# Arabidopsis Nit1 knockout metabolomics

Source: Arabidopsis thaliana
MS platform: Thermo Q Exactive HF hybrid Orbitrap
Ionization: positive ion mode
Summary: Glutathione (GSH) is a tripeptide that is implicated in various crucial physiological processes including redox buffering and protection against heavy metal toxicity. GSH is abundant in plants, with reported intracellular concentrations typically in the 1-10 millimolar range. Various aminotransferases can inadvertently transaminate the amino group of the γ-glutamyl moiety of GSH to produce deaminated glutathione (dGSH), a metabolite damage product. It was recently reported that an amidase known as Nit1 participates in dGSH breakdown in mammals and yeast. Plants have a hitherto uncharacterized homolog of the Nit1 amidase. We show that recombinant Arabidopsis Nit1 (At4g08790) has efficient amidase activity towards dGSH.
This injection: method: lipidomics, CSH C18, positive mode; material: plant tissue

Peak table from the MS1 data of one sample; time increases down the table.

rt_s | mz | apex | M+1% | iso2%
303 | 690.508 | 3.9e6 | 36 | -
303 | 335.258 | 3.3e6 | 9 | -
303 | 196.399 | 2.9e6 | - | -
303 | 573.488 | 2.4e6 | - | -
303 | 808.549 | 1.7e6 | 51 | -
303 | 192.641 | 1.2e6 | - | -
303 | 383.368 | 1.0e6 | - | -
303 | 192.647 | 7.5e5 | - | -
303 | 192.892 | 5.5e5 | - | -
303 | 608.526 | 5.5e5 | - | -
303 | 192.897 | 3.3e5 | - | -
303 | 754.539 | 1.6e6 | 65 | -
303 | 795.577 | 9.3e5 | 103 | -
303 | 753.552 | 8.1e5 | - | -
303 | 714.508 | 5.5e5 | - | -
303 | 822.541 | 4.4e5 | - | -
304 | 825.748 | 4.5e5 | - | -
304 | 792.576 | 2.4e6 | 51 | 18
304 | 603.535 | 2.1e6 | 43 | -
304 | 909.539 | 1.5e6 | 70 | 30
304 | 925.530 | 1.3e6 | 57 | 30
304 | 808.578 | 1.3e6 | - | -
304 | 962.669 | 7.0e5 | - | -
304 | 199.145 | 6.7e5 | - | -
304 | 761.203 | 6.2e5 | 61 | -
304 | 600.507 | 5.4e5 | - | -
304 | 791.507 | 4.1e5 | - | -
305 | 247.167 | 5.3e5 | - | -
305 | 324.217 | 1.5e6 | 21 | -
305 | 301.141 | 1.5e6 | 23 | -
305 | 156.113 | 8.5e5 | - | -
305 | 760.202 | 5.9e5 | - | -
305 | 436.343 | 4.4e5 | - | -
305 | 338.342 | 3.2e5 | - | -
305 | 799.604 | 1.8e6 | 20 | -
305 | 965.618 | 1.5e6 | 50 | 23
305 | 824.626 | 1.5e6 | 68 | -
305 | 599.504 | 1.4e6 | - | -
305 | 905.508 | 1.1e6 | 73 | -
305 | 209.081 | 7.6e5 | - | -
305 | 823.605 | 6.0e5 | - | -
305 | 478.390 | 4.9e5 | - | -
305 | 191.071 | 4.8e5 | - | -
305 | 187.058 | 4.7e5 | - | -
305 | 129.102 | 3.9e5 | - | -
305 | 200.384 | 3.8e5 | - | -
305 | 413.267 | 3.7e5 | - | -
305 | 199.151 | 3.6e5 | - | -
305 | 192.138 | 3.5e5 | - | -
305 | 757.557 | 3.4e5 | - | -
305 | 194.121 | 3.4e5 | - | -
306 | 817.523 | 1.4e6 | 56 | -
306 | 339.290 | 9.4e5 | 24 | -
306 | 187.062 | 9.1e5 | - | -
306 | 586.439 | 7.3e5 | 28 | -
306 | 258.098 | 5.8e5 | - | -
306 | 766.538 | 5.0e5 | - | -
306 | 171.149 | 4.8e5 | - | -
306 | 832.584 | 4.1e5 | - | -
306 | 429.373 | 3.8e5 | - | -
306 | 769.488 | 3.3e5 | - | -
306 | 738.505 | 3.6e6 | 49 | 14
306 | 200.074 | 6.4e5 | - | -
307 | 214.102 | 9.3e5 | - | -
307 | 924.270 | 4.2e5 | - | -
307 | 202.647 | 6.9e5 | - | -
307 | 202.652 | 4.8e5 | - | -
307 | 925.271 | 4.0e5 | - | -
307 | 202.898 | 3.5e5 | - | -
308 | 413.802 | 3.5e5 | - | -
308 | 179.378 | 3.0e6 | - | -
308 | 179.383 | 1.8e6 | - | -
308 | 717.452 | 1.8e6 | - | -
308 | 721.813 | 8.5e5 | - | -
308 | 693.658 | 8.0e5 | - | -
308 | 179.629 | 6.6e5 | - | -
308 | 716.873 | 6.4e5 | - | -
308 | 179.634 | 3.8e5 | - | -
308 | 741.592 | 3.2e5 | - | -
308 | 554.515 | 1.2e6 | 40 | -
308 | 803.628 | 7.0e5 | 67 | -
309 | 196.149 | 3.4e6 | - | -
309 | 196.394 | 2.6e6 | - | -
309 | 196.399 | 1.6e6 | - | -
309 | 196.645 | 6.5e5 | - | -
309 | 923.517 | 4.9e5 | - | -
310 | 214.101 | 1.2e6 | - | -
310 | 196.650 | 4.0e5 | - | -
311 | 840.587 | 2.2e6 | 48 | 17
311 | 184.074 | 5.4e5 | - | -
311 | 895.522 | 5.3e5 | - | -
311 | 740.513 | 4.0e5 | - | -
311 | 806.568 | 3.8e6 | 59 | 15
311 | 240.162 | 3.7e5 | - | -
312 | 619.530 | 3.3e6 | 43 | -
312 | 814.560 | 2.7e6 | 44 | -
312 | 556.531 | 2.1e6 | 31 | -
312 | 756.554 | 1.2e6 | 49 | -
312 | 341.305 | 8.6e5 | - | -
312 | 185.631 | 5.6e5 | - | -
